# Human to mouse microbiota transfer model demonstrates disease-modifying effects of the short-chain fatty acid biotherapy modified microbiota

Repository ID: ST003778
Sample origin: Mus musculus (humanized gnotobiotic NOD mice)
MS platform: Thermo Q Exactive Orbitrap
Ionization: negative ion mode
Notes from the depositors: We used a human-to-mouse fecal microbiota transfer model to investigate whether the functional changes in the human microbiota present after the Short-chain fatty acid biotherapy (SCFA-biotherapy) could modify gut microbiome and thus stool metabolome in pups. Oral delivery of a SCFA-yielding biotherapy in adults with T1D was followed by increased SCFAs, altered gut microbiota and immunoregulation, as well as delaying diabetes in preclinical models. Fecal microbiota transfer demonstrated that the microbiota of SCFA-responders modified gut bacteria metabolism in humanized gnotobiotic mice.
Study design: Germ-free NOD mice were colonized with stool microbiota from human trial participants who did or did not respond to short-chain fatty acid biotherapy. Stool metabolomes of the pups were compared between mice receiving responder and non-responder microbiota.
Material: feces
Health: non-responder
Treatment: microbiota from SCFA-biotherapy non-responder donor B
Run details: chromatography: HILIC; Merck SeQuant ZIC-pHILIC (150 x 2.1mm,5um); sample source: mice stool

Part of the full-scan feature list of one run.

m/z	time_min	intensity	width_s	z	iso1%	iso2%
393.1951	4.68	1.6e7	6	1	33	-
171.1025	4.68	1.6e7	9	-	-	-
235.1176	4.68	1.4e7	6	2	29	-
458.2760	4.68	1.2e7	5	-	-	-
499.3061	4.68	9.7e6	24	1	35	-
234.1093	4.68	9.3e6	8	2	31	-
491.2859	4.68	7.2e6	11	1	38	-
327.2170	4.68	6.9e6	7	1	29	-
273.1707	4.68	6.5e6	7	-	-	-
195.0911	4.68	6.5e6	4	-	-	-
421.2591	4.68	5.3e6	6	-	-	-
427.2336	4.68	5.2e6	5	-	-	-
214.6099	4.68	4.7e6	6	-	-	-
343.1787	4.68	4.7e6	6	-	-	-
423.2748	4.68	4.6e6	10	-	-	-
432.2429	4.68	4.4e6	5	-	-	-
203.0835	4.68	4.3e6	12	-	-	-
227.1287	4.68	4.3e6	7	-	-	-
128.0351	4.68	4.3e6	5	-	-	-
466.2907	4.68	4.2e6	5	-	-	-
228.6343	4.68	4.1e6	5	-	-	-
194.0779	4.68	3.6e6	7	-	-	-
448.2379	4.68	3.3e6	4	-	-	-
583.2901	4.68	3.2e6	14	-	-	-
285.1704	4.68	3.1e6	7	-	-	-
200.5941	4.68	3.1e6	5	-	-	-
485.2222	4.68	3.1e6	7	-	-	-
430.2258	4.68	3.1e6	16	-	-	-
347.2441	4.68	3.1e6	8	-	-	-
225.1132	4.68	3.1e6	5	-	-	-
268.1406	4.68	3.1e6	41	-	-	-
300.1407	4.68	3.0e6	6	-	-	-
402.1951	4.68	3.0e6	4	-	-	-
298.1330	4.68	3.0e6	11	-	-	-
411.2379	4.68	3.0e6	19	-	-	-
567.2993	4.70	3.3e7	24	1	35	-
242.1071	4.70	2.6e7	6	2	24	-
243.1148	4.70	2.0e7	6	2	24	-
257.1473	4.70	1.5e7	6	2	35	-
291.1442	4.70	1.3e7	9	2	34	-
501.3217	4.70	1.2e7	10	1	32	-
204.0913	4.70	1.2e7	5	2	17	-
305.1246	4.70	1.1e7	5	2	33	-
210.1260	4.70	8.9e6	5	2	32	-
409.1899	4.70	8.1e6	5	1	34	-
172.1108	4.70	7.2e6	5	2	29	-
359.2069	4.70	6.5e6	5	-	-	-
241.1150	4.70	6.2e6	5	-	-	-
273.1347	4.70	5.6e6	5	2	38	-
391.1802	4.70	4.3e6	7	1	31	-
653.3403	4.70	4.3e6	4	-	-	-
547.2765	4.70	3.9e6	5	1	36	-
383.2073	4.70	3.4e6	5	-	-	-
349.1406	4.70	3.4e6	7	-	-	-
540.2563	4.70	3.4e6	8	1	49	-
186.0807	4.70	3.3e6	12	-	-	-
215.6173	4.70	3.0e6	5	-	-	-
195.0858	4.71	3.8e6	13	-	-	-
407.2799	4.97	1.6e8	12	1	27	4
248.0926	4.97	6.3e6	41	-	-	-
458.2757	4.97	6.2e6	8	1	21	-
343.2123	4.98	2.2e7	7	1	22	-
637.3085	4.98	2.1e7	7	1	34	8
250.1575	4.98	1.8e7	8	2	30	-
242.1071	4.98	1.6e7	10	2	26	-
171.1026	4.98	1.5e7	10	-	-	-
255.1238	4.98	8.3e6	18	1	13	-
273.1708	4.98	7.1e6	6	1	12	-
239.1289	4.98	6.8e6	13	1	15	-
427.2345	4.98	4.5e6	7	-	-	-
210.1261	4.98	3.9e6	13	-	-	-
485.2192	4.98	3.6e6	8	1	37	-
547.2761	4.98	3.6e6	5	-	-	-
243.1148	5.00	3.0e7	17	2	28	-
345.2283	5.00	1.6e7	5	1	18	-
172.1108	5.00	9.0e6	5	2	17	-
238.1082	5.00	7.1e6	18	-	-	-
229.1555	5.00	6.8e6	15	1	15	-
423.2751	5.00	6.3e6	12	1	30	-
359.2071	5.00	5.7e6	8	-	-	-
349.1407	5.00	4.3e6	11	1	21	-
554.2825	5.00	3.8e6	7	1	26	-
269.1271	5.00	3.6e6	7	3	35	-
423.1770	5.00	3.5e6	15	1	25	-
273.1348	5.00	3.4e6	6	2	35	-
330.2034	5.00	3.4e6	9	-	-	-
225.1135	5.00	3.2e6	13	-	-	-
194.0780	5.00	3.2e6	6	-	-	-
263.1404	5.00	3.1e6	10	-	-	-
301.2016	5.00	3.0e6	4	-	-	-
258.1549	5.01	1.9e7	10	2	34	-
343.1772	5.01	6.8e6	9	1	25	-
540.2564	5.01	5.3e6	8	1	35	-
203.1288	5.01	4.6e6	10	-	-	-
503.2506	5.01	3.9e6	8	1	29	-
295.1298	5.03	5.6e6	16	1	17	-
227.1289	5.03	5.2e6	78	1	16	-
487.2366	5.05	7.8e6	21	-	-	-
517.3170	5.05	6.0e6	12	1	42	-
361.2230	5.05	4.8e6	14	1	34	-
371.2182	5.05	3.1e6	10	-	-	-
389.1928	5.06	4.1e6	15	-	-	-
404.1946	5.06	3.0e6	8	2	38	-
347.1358	5.23	3.7e6	17	1	23	-
285.1706	5.24	1.0e7	25	1	23	-
256.0649	5.27	2.9e6	29	-	-	-
182.0458	5.32	8.5e6	17	-	-	-
287.1864	5.47	3.3e6	38	1	21	-
283.1457	5.71	4.8e6	25	2	36	-
408.2832	5.85	4.7e6	22	1	18	-
251.0560	5.91	7.4e6	29	1	14	-
182.0458	5.92	1.3e7	9	1	8	-
112.9855	5.95	6.3e6	10	-	-	-
269.0455	6.00	6.9e6	33	1	18	-
131.0712	6.03	3.9e6	9	1	7	-
237.0404	6.03	3.7e6	13	1	12	-
165.0555	6.04	5.2e6	15	1	7	-
323.0768	6.04	5.0e6	70	1	18	-
253.0504	6.06	6.0e7	63	1	17	2
269.0666	6.07	2.6e7	76	1	14	1
101.0607	6.09	5.2e6	43	-	-	-
264.0876	6.12	5.4e6	39	-	-	-
282.1382	6.45	7.9e6	38	2	36	-
283.1460	7.30	2.4e7	25	2	36	-
323.6261	7.46	4.7e6	26	-	-	-
106.0409	7.46	3.4e6	4	-	-	-
249.1495	7.48	3.6e6	17	2	36	-
305.1245	7.49	4.5e7	6	2	33	-
114.9361	7.49	4.1e6	10	-	-	-
281.1300	7.51	4.6e6	17	2	36	-
343.2122	7.51	4.4e6	5	1	21	-
179.0348	7.54	5.1e6	12	1	10	-
451.3282	7.57	8.1e6	8	1	30	-
513.3285	7.57	6.8e6	7	1	34	-
487.3421	7.57	5.3e6	7	-	-	-
117.0556	7.58	2.2e7	8	1	5	-
87.0448	7.58	2.0e7	5	-	-	-
393.0823	7.58	1.2e7	9	-	-	-
225.1607	7.58	8.8e6	5	1	13	-
739.4955	7.58	3.8e6	7	1	52	-
318.0667	7.58	3.8e6	10	-	-	-
188.0350	7.58	3.7e6	8	-	-	-
253.0505	7.60	1.9e8	5	1	16	-
232.0283	7.60	1.6e8	8	1	9	5
273.0765	7.60	3.9e7	6	1	15	-
315.1237	7.60	3.2e7	9	-	-	-
243.6165	7.60	2.6e7	13	-	-	-
258.1549	7.60	2.6e7	8	2	35	-
227.1289	7.60	2.5e7	8	1	15	-
288.0880	7.60	1.5e7	8	1	25	-
287.1862	7.60	1.2e7	9	1	22	-
319.0741	7.60	1.1e7	9	2	33	-
322.1163	7.60	8.5e6	12	2	41	-
172.0614	7.60	7.9e6	10	-	-	-
273.0615	7.60	6.8e6	9	-	-	-
304.0688	7.60	6.8e6	11	2	29	-
176.0390	7.60	6.6e6	9	-	-	-
223.0611	7.60	6.3e6	8	-	-	-
256.1190	7.60	5.4e6	8	-	-	-
172.1104	7.60	4.5e6	7	-	-	-
214.4087	7.60	4.2e6	5	-	-	-
171.1025	7.60	3.7e6	13	-	-	-
639.1558	7.60	3.5e6	17	-	-	-
282.0613	7.60	3.2e6	9	-	-	-
269.0665	7.61	2.8e8	4	1	13	-
239.0560	7.61	5.0e7	5	1	12	-
251.0559	7.61	3.0e7	5	1	12	-
303.1234	7.61	2.8e7	5	-	-	-
329.1030	7.61	2.1e7	5	1	18	-
438.2620	7.61	1.9e7	5	1	25	-
391.2851	7.61	1.5e7	5	1	32	-
395.0980	7.61	1.3e7	5	1	22	-
452.2778	7.61	1.2e7	5	1	21	-
514.2838	7.61	9.4e6	5	1	32	-
231.1347	7.61	7.4e6	12	-	-	-
221.0454	7.61	7.4e6	5	-	-	-
268.0823	7.61	6.7e6	6	-	-	-
378.1187	7.61	6.4e6	5	-	-	-
125.0242	7.61	5.9e6	5	-	-	-
325.0933	7.61	5.7e6	8	-	-	-
181.0503	7.61	5.5e6	9	-	-	-
301.1078	7.61	5.3e6	5	-	-	-
143.0348	7.61	5.3e6	6	-	-	-
424.2463	7.61	4.7e6	5	-	-	-
380.1348	7.61	4.3e6	5	-	-	-
342.2648	7.61	4.2e6	6	-	-	-
209.0457	7.61	3.8e6	5	-	-	-
334.0933	7.61	3.8e6	5	-	-	-
317.1388	7.61	3.5e6	5	-	-	-
341.0869	7.61	3.4e6	13	-	-	-
336.1079	7.61	3.0e6	6	-	-	-
213.0406	7.61	3.0e6	9	-	-	-
234.0774	7.61	3.0e6	7	-	-	-
166.0509	7.61	3.0e6	11	-	-	-
140.0716	7.61	3.0e6	5	-	-	-
141.0192	7.61	2.9e6	9	-	-	-
407.2798	7.63	1.3e8	4	1	26	4
282.1383	7.63	1.1e8	5	2	32	-
283.1461	7.63	8.6e7	5	2	29	-
165.0555	7.63	2.9e7	5	-	-	-
